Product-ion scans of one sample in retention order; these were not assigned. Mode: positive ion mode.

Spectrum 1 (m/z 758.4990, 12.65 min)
[141.0870, 2]
[145.1262, 6]
[165.0239, 2]
[177.1453, 2]
[184.0803, 3]
[262.1796, 2]
[391.8354, 2]
[536.4345, 2]
[551.8611, 3]
[596.0697, 8]
[628.8239, 3]
[636.7502, 2]
[644.4866, 3]
[656.6608, 2]
[669.2394, 2]
[683.3500, 2]
[718.8535, 2]
[719.3832, 3]
[721.6061, 3]
[722.5036, 3]
[754.4471, 2]
[758.5041, 100]

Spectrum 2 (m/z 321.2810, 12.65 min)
[67.0560, 18]
[69.0689, 35]
[79.0593, 14]
[81.0715, 94]
[83.0833, 29]
[83.0893, 41]
[93.0691, 18]
[95.0853, 41]
[97.1008, 25]
[98.1110, 14]
[107.0911, 14]
[109.1019, 23]
[111.1194, 27]
[121.1027, 39]
[123.1162, 18]
[123.1226, 31]
[135.1184, 45]
[149.1321, 22]
[163.1512, 17]
[169.1662, 14]
[224.1543, 16]
[281.0528, 100]

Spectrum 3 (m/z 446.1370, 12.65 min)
[111.1237, 22]
[141.1259, 11]
[147.0616, 20]
[147.0696, 32]
[149.0725, 28]
[153.0559, 13]
[164.0323, 12]
[175.1513, 18]
[250.1599, 13]
[251.0613, 13]
[264.2134, 12]
[278.1814, 12]
[324.9905, 24]
[325.9966, 17]
[326.9803, 13]
[341.0185, 44]
[342.0232, 100]
[342.0399, 28]
[389.1969, 13]
[403.2353, 13]
[405.2748, 21]
[405.3024, 24]

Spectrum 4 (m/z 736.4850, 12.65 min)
[108.0844, 2]
[187.1117, 2]
[280.1465, 2]
[281.0975, 2]
[285.1487, 2]
[389.8340, 2]
[417.7561, 2]
[430.7449, 2]
[466.0875, 2]
[564.4418, 2]
[592.3527, 2]
[603.4984, 2]
[636.0438, 4]
[665.1827, 2]
[681.7963, 2]
[690.4554, 3]
[696.1738, 2]
[697.9194, 2]
[701.2078, 2]
[702.3771, 2]
[703.9064, 2]
[736.4940, 100]

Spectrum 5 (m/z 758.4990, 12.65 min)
[149.0675, 3]
[150.1958, 3]
[184.0778, 3]
[244.1413, 3]
[267.1057, 3]
[281.0551, 5]
[290.0783, 3]
[306.2044, 3]
[307.0480, 4]
[328.2381, 7]
[358.2108, 3]
[361.1984, 3]
[417.2607, 4]
[477.9691, 3]
[486.9772, 3]
[567.4130, 4]
[570.3999, 3]
[632.8695, 3]
[718.3077, 3]
[758.5048, 100]

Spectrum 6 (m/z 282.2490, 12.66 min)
[79.0508, 27]
[83.0871, 35]
[86.0647, 54]
[93.0705, 36]
[95.0827, 36]
[97.0654, 26]
[97.1012, 96]
[107.0859, 41]
[119.0921, 34]
[121.1012, 100]
[125.0899, 36]
[134.0984, 84]
[135.1166, 33]
[135.1282, 25]
[139.1152, 38]
[143.1315, 25]
[149.1355, 54]
[149.1457, 62]
[185.1014, 33]
[211.1476, 52]
[222.1242, 44]
[227.1638, 33]

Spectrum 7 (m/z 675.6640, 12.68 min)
[149.1326, 1]
[282.2840, 1]
[303.3071, 6]
[304.3117, 1]
[321.3163, 17]
[322.3217, 3]
[338.3421, 100]
[339.3474, 16]

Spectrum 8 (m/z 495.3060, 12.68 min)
[95.0846, 1]
[197.0146, 1]
[211.0520, 1]
[225.0805, 1]
[228.0513, 1]
[253.0718, 3]
[254.2492, 2]
[263.1252, 2]
[271.0793, 12]
[283.1036, 2]
[304.9665, 1]
[309.1194, 1]
[328.1478, 1]
[337.2014, 4]
[379.2549, 1]
[383.2047, 100]
[384.2093, 10]
[393.2756, 2]
[440.2773, 2]
[455.2234, 2]
[455.3419, 2]
[455.3583, 2]

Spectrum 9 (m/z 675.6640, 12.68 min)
[95.0844, 1]
[123.1209, 2]
[135.1203, 2]
[303.3055, 9]
[304.3130, 2]
[321.3144, 15]
[321.3262, 7]
[322.3287, 1]
[338.3422, 100]
[339.3465, 17]

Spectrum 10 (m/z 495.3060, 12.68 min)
[181.0806, 2]
[211.0591, 2]
[225.0723, 2]
[253.0665, 2]
[271.0761, 3]
[271.0877, 5]
[277.1229, 1]
[281.1378, 3]
[323.1787, 1]
[323.1941, 2]
[337.1859, 1]
[337.2027, 3]
[337.2150, 2]
[338.2076, 2]
[383.2050, 100]
[384.2076, 10]
[413.3233, 2]
[439.2870, 2]
[455.3454, 4]
[455.3596, 4]
[465.2775, 2]

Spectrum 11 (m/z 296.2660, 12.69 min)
[57.0693, 28]
[67.0550, 28]
[69.0412, 96]
[83.0892, 31]
[86.1086, 38]
[93.0698, 56]
[97.1094, 39]
[100.0773, 49]
[107.0845, 63]
[121.1021, 61]
[179.1736, 44]
[199.1452, 51]
[211.1346, 34]
[240.0823, 54]
[252.1663, 30]
[253.1957, 39]
[256.2668, 31]
[266.1069, 100]
[267.1058, 70]
[280.1185, 97]
[281.1265, 35]
[281.1414, 49]

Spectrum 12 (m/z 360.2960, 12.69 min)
[71.0842, 33]
[99.0868, 42]
[109.0289, 52]
[116.0542, 39]
[135.0750, 38]
[161.0514, 41]
[175.0621, 44]
[183.1163, 33]
[186.0684, 33]
[189.0717, 31]
[203.0770, 47]
[209.1341, 39]
[211.1019, 50]
[235.1059, 41]
[247.2296, 31]
[275.1754, 47]
[287.1850, 34]
[289.1464, 66]
[289.2721, 36]
[319.1934, 33]
[319.2352, 64]
[320.0657, 100]

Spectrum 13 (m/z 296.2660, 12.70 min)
[79.0585, 37]
[81.0778, 50]
[93.0693, 100]
[99.0865, 43]
[109.0990, 43]
[128.1036, 66]
[133.0648, 37]
[170.0961, 77]
[194.1613, 45]
[198.2238, 43]
[205.1338, 71]
[212.2281, 39]
[215.1169, 57]
[224.1422, 43]
[238.1624, 54]
[252.0810, 50]
[253.1481, 43]
[254.2786, 68]
[256.2728, 38]
[267.1155, 41]
[268.1046, 50]
[281.2089, 43]

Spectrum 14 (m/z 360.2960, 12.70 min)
[121.1061, 100]
[134.0705, 24]
[142.0754, 36]
[177.0732, 21]
[185.0849, 37]
[189.0689, 23]
[199.1548, 22]
[200.1255, 23]
[203.0882, 21]
[207.0455, 21]
[208.2041, 24]
[209.0995, 24]
[227.0662, 22]
[246.2182, 31]
[262.1904, 64]
[268.3006, 27]
[293.0519, 21]
[301.1136, 23]
[301.2789, 28]
[302.2044, 28]
[315.1856, 76]

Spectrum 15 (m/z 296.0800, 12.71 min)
[72.0801, 28]
[81.0686, 28]
[83.0876, 66]
[102.0938, 80]
[107.0086, 30]
[119.0950, 59]
[123.1173, 26]
[135.1197, 26]
[143.0704, 47]
[151.0795, 45]
[152.1491, 26]
[171.1050, 31]
[174.1328, 38]
[186.1308, 42]
[196.9836, 26]
[224.1342, 32]
[224.1473, 53]
[252.1778, 55]
[253.0923, 64]
[256.2588, 53]
[266.1038, 100]
[281.1249, 51]

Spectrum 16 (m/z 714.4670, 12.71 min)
[87.0558, 2]
[132.0838, 2]
[134.0909, 1]
[157.1076, 3]
[175.1328, 1]
[190.9741, 1]
[230.0667, 2]
[232.1017, 1]
[258.2181, 1]
[273.2220, 2]
[371.2318, 1]
[426.1989, 2]
[430.0715, 1]
[435.2708, 1]
[465.3257, 2]
[490.1447, 2]
[529.6339, 2]
[583.0452, 1]
[635.7105, 2]
[647.2041, 3]
[703.1705, 1]
[714.4770, 100]

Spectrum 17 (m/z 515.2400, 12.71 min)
[117.0944, 23]
[139.9100, 17]
[142.9376, 11]
[142.9469, 15]
[162.1384, 13]
[233.1804, 15]
[264.1711, 11]
[307.1086, 45]
[307.1225, 14]
[335.1732, 16]
[337.1818, 11]
[363.1753, 81]
[363.1930, 100]
[395.3139, 11]
[418.2479, 43]
[419.2390, 35]
[474.2428, 61]
[474.4177, 38]
[475.2401, 17]
[475.3121, 12]
[475.3862, 16]
[513.2273, 15]

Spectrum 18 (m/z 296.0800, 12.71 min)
[69.0724, 28]
[105.0703, 30]
[117.0530, 27]
[133.1107, 20]
[147.1063, 21]
[181.0806, 35]
[187.1473, 32]
[197.2085, 21]
[199.1346, 21]
[212.0978, 22]
[212.1572, 55]
[224.1546, 42]
[226.1558, 20]
[228.0854, 23]
[237.1635, 22]
[238.1558, 46]
[252.0825, 25]
[256.2589, 24]
[266.1136, 89]
[267.1208, 22]
[280.1132, 48]
[281.1291, 100]

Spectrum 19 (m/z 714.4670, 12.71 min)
[89.0636, 72]
[123.1267, 67]
[131.0719, 70]
[173.1134, 40]
[177.1198, 100]
[342.9651, 35]
[351.0184, 44]
[413.2993, 49]
[427.3469, 96]
[431.0552, 37]
[440.4661, 35]
[457.2951, 37]
[497.3374, 51]
[541.3901, 37]
[546.3258, 42]
[547.3215, 46]
[623.4034, 67]
[640.3746, 37]
[641.2928, 37]
[651.0093, 42]
[661.8736, 53]
[674.3956, 58]

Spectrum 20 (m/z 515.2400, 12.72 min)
[104.1038, 7]
[159.1452, 7]
[178.1421, 7]
[213.1645, 7]
[218.9831, 22]
[226.9594, 15]
[239.1479, 7]
[256.8369, 7]
[306.1377, 9]
[307.1180, 8]
[315.1864, 7]
[363.1742, 100]
[395.3015, 15]
[396.3226, 8]
[419.2362, 41]
[440.9664, 7]
[458.2486, 8]
[474.2283, 42]
[474.4120, 19]
[475.2265, 15]
[475.7974, 9]
[498.3547, 12]

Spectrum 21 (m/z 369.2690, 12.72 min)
[69.0675, 31]
[69.0733, 100]
[83.0890, 33]
[95.0860, 33]
[109.0996, 38]
[133.0679, 33]
[137.1290, 59]
[149.1379, 53]
[162.0914, 36]
[165.0888, 33]
[207.1344, 38]
[221.0774, 31]
[235.1409, 31]
[241.1984, 33]
[269.1318, 39]
[287.9013, 39]
[306.0928, 38]
[311.2917, 39]
[323.2838, 44]
[335.2021, 41]
[352.2170, 36]
[352.3040, 33]

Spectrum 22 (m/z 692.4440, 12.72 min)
[60.0420, 10]
[131.0667, 13]
[263.2574, 13]
[265.2530, 13]
[280.2632, 51]
[281.2697, 22]
[285.1646, 10]
[308.2915, 17]
[308.3039, 12]
[318.2161, 10]
[375.8397, 12]
[410.4095, 10]
[421.2393, 27]
[442.8241, 14]
[454.4221, 9]
[471.2077, 9]
[507.3120, 10]
[607.4026, 10]
[658.4929, 12]
[674.6477, 12]
[674.6737, 22]
[692.4492, 100]

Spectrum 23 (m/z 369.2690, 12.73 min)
[95.0887, 18]
[109.1087, 20]
[123.1185, 24]
[125.0211, 100]
[137.1248, 27]
[139.1423, 20]
[165.0476, 19]
[165.0848, 23]
[167.1396, 19]
[176.1139, 33]
[180.9996, 26]
[201.1104, 18]
[228.1840, 27]
[233.2379, 19]
[237.1377, 19]
[244.1823, 24]
[245.1219, 50]
[269.1166, 22]
[281.1369, 21]
[323.1809, 21]
[335.1813, 19]
[335.2173, 22]

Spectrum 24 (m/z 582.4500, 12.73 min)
[104.1139, 17]
[107.9648, 12]
[111.0883, 14]
[151.1090, 14]
[152.0986, 29]
[152.1084, 100]
[252.1959, 57]
[253.1957, 12]
[253.2109, 27]
[257.2122, 16]
[271.0187, 11]
[313.2775, 19]
[326.2354, 12]
[339.2623, 16]
[344.2433, 12]
[360.1736, 18]
[462.7332, 11]
[500.9745, 13]
[537.3255, 17]
[539.3186, 12]
[564.4528, 29]
[564.4709, 33]

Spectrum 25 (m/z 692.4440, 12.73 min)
[97.1063, 39]
[117.0929, 43]
[139.1037, 34]
[176.1336, 37]
[233.1796, 44]
[250.2636, 31]
[280.2543, 51]
[280.2729, 100]
[281.2616, 39]
[281.2723, 63]
[283.0486, 36]
[301.0897, 77]
[412.4192, 36]
[412.4459, 36]
[454.4316, 40]
[492.8782, 34]
[493.0756, 39]
[635.4069, 61]
[647.4371, 57]
[674.6313, 94]
[674.6649, 61]
[676.4745, 34]

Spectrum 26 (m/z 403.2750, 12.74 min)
[81.0746, 44]
[119.0869, 60]
[134.1065, 34]
[147.1146, 30]
[161.0382, 73]
[163.0649, 37]
[173.1341, 29]
[175.0524, 51]
[189.0739, 28]
[193.1047, 48]
[202.0748, 30]
[216.9917, 30]
[219.1232, 54]
[235.0399, 29]
[239.1801, 46]
[243.1663, 29]
[251.0381, 72]
[251.0468, 71]
[261.1678, 100]
[329.2278, 33]
[353.3141, 70]
[385.2808, 33]

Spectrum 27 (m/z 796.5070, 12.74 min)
[88.0737, 1]
[199.8869, 1]
[211.1737, 1]
[243.1582, 1]
[293.0078, 3]
[413.2657, 1]
[414.2847, 2]
[429.3088, 2]
[539.1245, 1]
[553.2344, 1]
[573.7128, 1]
[634.1002, 1]
[707.1819, 1]
[707.4448, 1]
[738.8078, 5]
[768.4787, 2]
[796.5172, 100]

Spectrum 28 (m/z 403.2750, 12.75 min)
[105.0823, 51]
[107.0541, 100]
[151.0622, 67]
[161.1351, 44]
[163.0650, 98]
[165.1672, 42]
[173.1395, 86]
[175.0601, 67]
[178.0611, 58]
[189.0824, 40]
[231.2159, 39]
[252.0491, 67]
[261.1487, 42]
[264.1591, 44]
[284.2671, 39]
[315.2156, 44]
[316.2437, 47]
[317.0663, 96]
[322.1696, 42]
[362.3292, 74]
[367.0573, 40]
[386.2724, 42]

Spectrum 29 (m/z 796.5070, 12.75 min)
[233.1762, 2]
[381.1986, 3]
[382.9155, 2]
[407.2995, 2]
[473.2402, 2]
[474.2339, 2]
[512.7755, 2]
[524.1548, 2]
[535.9323, 2]
[536.2512, 2]
[612.3884, 2]
[613.4778, 2]
[625.7753, 2]
[673.9320, 2]
[737.5027, 2]
[751.4329, 2]
[768.4869, 2]
[769.4798, 2]
[779.5305, 3]
[782.5190, 2]
[796.5063, 100]

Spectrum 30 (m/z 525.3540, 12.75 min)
[89.0578, 57]
[133.0821, 45]
[133.0878, 100]
[141.0938, 81]
[203.1409, 55]
[236.9387, 52]
[247.0648, 47]
[252.1532, 45]
[259.1302, 64]
[273.0884, 95]
[273.1066, 55]
[284.1794, 78]
[315.2063, 47]
[327.2082, 55]
[381.2604, 45]
[383.2857, 50]
[468.3450, 57]
[478.3904, 59]
[484.3409, 64]
[498.4060, 52]
[508.4234, 57]
[509.3820, 45]

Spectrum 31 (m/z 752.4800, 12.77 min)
[174.1222, 1]
[253.1463, 1]
[255.0139, 1]
[257.1322, 1]
[283.8445, 2]
[349.2130, 1]
[425.2236, 1]
[524.9482, 1]
[564.0369, 1]
[564.4623, 1]
[584.1641, 1]
[602.2772, 1]
[633.2307, 1]
[655.4223, 1]
[667.2247, 1]
[669.3578, 1]
[695.4569, 1]
[709.4362, 1]
[712.9630, 1]
[752.4878, 100]

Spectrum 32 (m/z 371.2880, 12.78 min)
[72.0896, 4]
[83.0503, 14]
[89.0653, 5]
[99.0462, 4]
[101.0603, 67]
[101.0678, 13]
[105.0753, 4]
[111.0436, 100]
[111.1206, 4]
[112.0426, 6]
[112.0495, 16]
[128.0628, 4]
[129.0557, 96]
[129.0632, 39]
[135.1237, 6]
[178.9732, 8]
[202.1557, 5]
[219.0646, 4]
[242.1272, 5]
[257.2263, 15]
[305.3285, 4]
[371.2841, 6]

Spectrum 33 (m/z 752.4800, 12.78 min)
[174.1208, 1]
[175.1301, 1]
[219.1059, 1]
[306.1758, 1]
[425.3226, 1]
[517.2722, 2]
[594.7545, 1]
[599.3574, 1]
[654.1702, 1]
[675.4913, 1]
[685.5051, 1]
[707.3773, 2]
[711.3434, 1]
[752.4894, 100]

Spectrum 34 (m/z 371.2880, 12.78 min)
[83.0501, 6]
[101.0594, 63]
[101.0673, 12]
[111.0454, 100]
[112.0467, 10]
[116.0564, 5]
[129.0549, 88]
[159.0765, 3]
[178.9674, 21]
[179.1861, 5]
[182.1487, 4]
[199.0595, 3]
[219.9851, 3]
[229.1631, 4]
[247.1851, 3]
[257.2237, 9]
[265.0090, 4]
[266.2928, 3]
[309.1350, 3]
[338.1500, 3]
[359.4078, 3]
[371.2845, 5]

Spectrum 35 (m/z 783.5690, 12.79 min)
[393.2975, 100]
[394.3019, 14]
[413.2698, 42]
[414.2737, 7]
[721.2480, 1]

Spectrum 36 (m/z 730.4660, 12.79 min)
[266.2967, 1]
[309.0476, 1]
[323.0100, 1]
[348.1413, 1]
[378.9162, 1]
[388.1243, 1]
[442.2849, 1]
[457.3139, 1]
[466.3939, 1]
[485.8605, 1]
[549.0037, 1]
[562.1399, 1]
[572.8278, 1]
[588.6430, 1]
[589.4871, 1]
[596.5363, 1]
[637.6567, 1]
[662.3611, 1]
[676.3975, 1]
[685.3716, 1]
[730.4740, 100]

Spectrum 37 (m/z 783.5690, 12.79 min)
[175.1612, 2]
[266.1759, 2]
[307.2139, 1]
[393.2991, 100]
[394.3016, 23]
[394.3532, 1]
[413.2646, 34]
[413.2798, 12]
[414.2662, 8]
[419.2521, 2]
[439.9390, 1]
[460.2368, 1]
[641.4416, 1]
[719.7305, 2]
[739.6573, 1]
[747.3684, 1]
[770.0191, 1]

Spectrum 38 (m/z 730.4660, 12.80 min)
[115.0715, 1]
[117.0936, 1]
[134.0902, 1]
[175.1315, 1]
[177.1132, 1]
[252.2413, 1]
[256.8205, 1]
[415.9457, 1]
[512.2812, 1]
[518.5016, 1]
[553.3665, 1]
[564.6868, 1]
[589.4647, 1]
[607.5848, 1]
[614.3465, 1]
[644.4246, 1]
[649.3458, 1]
[662.2739, 1]
[689.3547, 1]
[690.4965, 1]
[713.6633, 1]
[730.4736, 100]

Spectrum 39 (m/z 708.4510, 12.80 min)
[391.0568, 89]
[395.0833, 100]

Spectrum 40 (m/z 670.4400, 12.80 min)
[238.1501, 66]
[266.1735, 70]
[413.1868, 83]
[480.1934, 72]
[578.4540, 100]
[592.2780, 68]
[626.1660, 57]
[635.3947, 81]
[644.1893, 74]

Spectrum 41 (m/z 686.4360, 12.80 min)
[157.1069, 85]
[215.1500, 69]
[369.4344, 94]
[372.9915, 69]
[501.1119, 71]
[524.1183, 71]
[557.7258, 67]
[642.5981, 100]

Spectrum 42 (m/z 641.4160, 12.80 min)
[89.0604, 56]
[133.0856, 75]
[142.9486, 63]
[147.1105, 66]
[166.0949, 78]
[221.1306, 59]
[277.0905, 66]
[312.2993, 56]
[314.0771, 66]
[326.0894, 94]
[345.1369, 75]
[372.9527, 81]
[409.8441, 75]
[415.2479, 66]
[458.0883, 97]
[473.3323, 69]
[522.2969, 66]
[558.9684, 69]
[576.2131, 84]
[577.1516, 72]
[601.3472, 59]
[624.4639, 100]

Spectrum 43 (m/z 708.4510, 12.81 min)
[707.9616, 1]
[708.4620, 100]
[708.6969, 1]
[708.8654, 1]
[708.8995, 1]

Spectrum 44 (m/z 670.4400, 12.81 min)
[205.0760, 83]
[291.2102, 44]
[393.3085, 100]
[574.1014, 56]
[611.4648, 88]

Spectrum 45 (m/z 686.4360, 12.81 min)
[535.2626, 100]
[630.3369, 95]

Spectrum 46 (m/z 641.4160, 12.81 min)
[101.0943, 47]
[101.0995, 60]
[191.1304, 100]
[254.1445, 45]
[284.2640, 50]
[337.2187, 50]
[385.4584, 47]
[443.1518, 47]
[502.8304, 50]
[514.7182, 65]
[515.2509, 65]
[531.3918, 47]
[535.9148, 60]
[552.2877, 50]
[555.2885, 47]
[583.4135, 50]
[589.3786, 70]
[600.4796, 50]
[608.1724, 80]
[623.3716, 65]
[623.4131, 45]
[623.6136, 70]

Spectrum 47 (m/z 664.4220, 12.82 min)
[249.1140, 90]
[652.9276, 100]

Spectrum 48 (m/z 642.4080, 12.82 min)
[178.1293, 80]
[291.0827, 71]
[323.0200, 100]
[582.4391, 67]

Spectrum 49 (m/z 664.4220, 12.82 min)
[663.9196, 1]
[664.3513, 1]
[664.4359, 100]
[664.5459, 1]
[664.7425, 1]

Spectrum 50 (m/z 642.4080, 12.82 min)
[177.1111, 100]

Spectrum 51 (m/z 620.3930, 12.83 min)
[232.1179, 100]
[433.1650, 69]
[438.2526, 57]
[493.3630, 56]
[531.1895, 52]
[538.3085, 80]

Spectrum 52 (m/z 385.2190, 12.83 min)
[60.0485, 20]
[118.9722, 38]
[118.9805, 50]
[123.1151, 17]
[131.0787, 20]
[159.0932, 22]
[160.9965, 100]
[178.1021, 24]
[185.1239, 16]
[190.1354, 26]
[216.0350, 40]
[219.1207, 17]
[254.1529, 28]
[267.9985, 21]
[269.1320, 54]
[273.1190, 89]
[273.1292, 79]
[274.1234, 50]
[317.2117, 19]
[342.2038, 22]
[349.2059, 24]
[368.2575, 18]

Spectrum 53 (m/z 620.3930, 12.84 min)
[330.0958, 100]

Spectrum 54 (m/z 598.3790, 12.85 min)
[83.0845, 57]
[135.1235, 57]
[280.2653, 68]
[365.2473, 66]
[423.2289, 61]
[429.2942, 100]
[508.7233, 61]
[557.3328, 61]
[596.3392, 59]

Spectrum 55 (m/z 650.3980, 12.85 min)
[101.0630, 37]
[175.1341, 52]
[183.2141, 35]
[191.1440, 74]
[230.0573, 37]
[233.1815, 33]
[260.1241, 33]
[361.0318, 44]
[376.8904, 48]
[419.2173, 37]
[423.2458, 44]
[451.2694, 52]
[451.3447, 41]
[515.2795, 44]
[549.3721, 48]
[551.1366, 59]
[569.3932, 37]
[577.4849, 37]
[579.3740, 54]
[607.4514, 41]
[620.9072, 39]
[621.7508, 100]

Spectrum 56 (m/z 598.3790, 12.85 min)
[133.0909, 100]
[160.9162, 92]
[482.3380, 94]
[542.4584, 94]

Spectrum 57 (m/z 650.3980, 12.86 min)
[89.0665, 9]
[155.1765, 5]
[175.1319, 10]
[325.1524, 7]
[397.2336, 8]
[423.2108, 14]
[464.3464, 7]
[478.1733, 12]
[534.3389, 5]
[541.3580, 8]
[548.2031, 9]
[567.1390, 5]
[599.9090, 11]
[604.3640, 6]
[609.1627, 7]
[613.4843, 7]
[615.9551, 8]
[620.3900, 6]
[620.4264, 33]
[620.8994, 6]
[620.9317, 16]
[650.3976, 100]

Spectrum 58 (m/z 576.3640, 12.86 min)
[111.0119, 61]
[151.1084, 59]
[497.1460, 100]
[535.3195, 41]
[535.3765, 39]
[558.4189, 60]

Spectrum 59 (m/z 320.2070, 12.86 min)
[85.0141, 23]
[121.1039, 27]
[174.9704, 25]
[207.1071, 88]
[208.1092, 40]
[222.1023, 29]
[222.1345, 35]
[223.1380, 75]
[236.1350, 41]
[248.1152, 28]
[249.1551, 33]
[263.1767, 25]
[276.1835, 39]
[277.0961, 37]
[277.1830, 40]
[279.0930, 100]
[281.0482, 28]
[291.1982, 47]
[292.2083, 23]
[304.2129, 77]
[306.2263, 63]
[320.2093, 90]

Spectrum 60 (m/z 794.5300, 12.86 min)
[115.0765, 2]
[315.2597, 1]
[335.2747, 1]
[361.2283, 1]
[381.3221, 2]
[458.3296, 1]
[460.4360, 1]
[497.3556, 1]
[509.0005, 1]
[566.1518, 1]
[576.8700, 1]
[598.8697, 1]
[637.4027, 2]
[681.3753, 2]
[691.3235, 1]
[713.6877, 1]
[736.0229, 1]
[741.4506, 1]
[768.4841, 2]
[776.8665, 1]
[794.5363, 100]

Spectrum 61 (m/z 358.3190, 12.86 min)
[81.0704, 52]
[88.0298, 37]
[107.9669, 50]
[116.0607, 100]
[133.0986, 37]
[146.0927, 38]
[174.0969, 65]
[190.1708, 38]
[191.1239, 44]
[201.0722, 38]
[201.1280, 50]
[202.1567, 38]
[203.1612, 40]
[206.1629, 73]
[228.8610, 48]
[231.0950, 44]
[244.9859, 52]
[273.1534, 81]
[287.1348, 52]
[299.1798, 38]
[313.1942, 40]
[344.1501, 42]

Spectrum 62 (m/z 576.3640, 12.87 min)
[516.2945, 100]

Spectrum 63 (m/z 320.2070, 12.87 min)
[124.0871, 23]
[151.0524, 18]
[151.1156, 29]
[163.0229, 34]
[195.1082, 18]
[206.0600, 21]
[221.1169, 20]
[238.1650, 19]
[248.1384, 18]
[248.1568, 22]
[250.1444, 35]
[262.1499, 18]
[276.1560, 29]
[276.1802, 31]
[277.0848, 18]
[277.0991, 62]
[278.0900, 23]
[278.2002, 46]
[279.1089, 22]
[291.1100, 62]
[318.2007, 23]
[320.2087, 100]

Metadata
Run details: run type: blank
Title: CoverCrop RootExudates LCMS/MS DDA
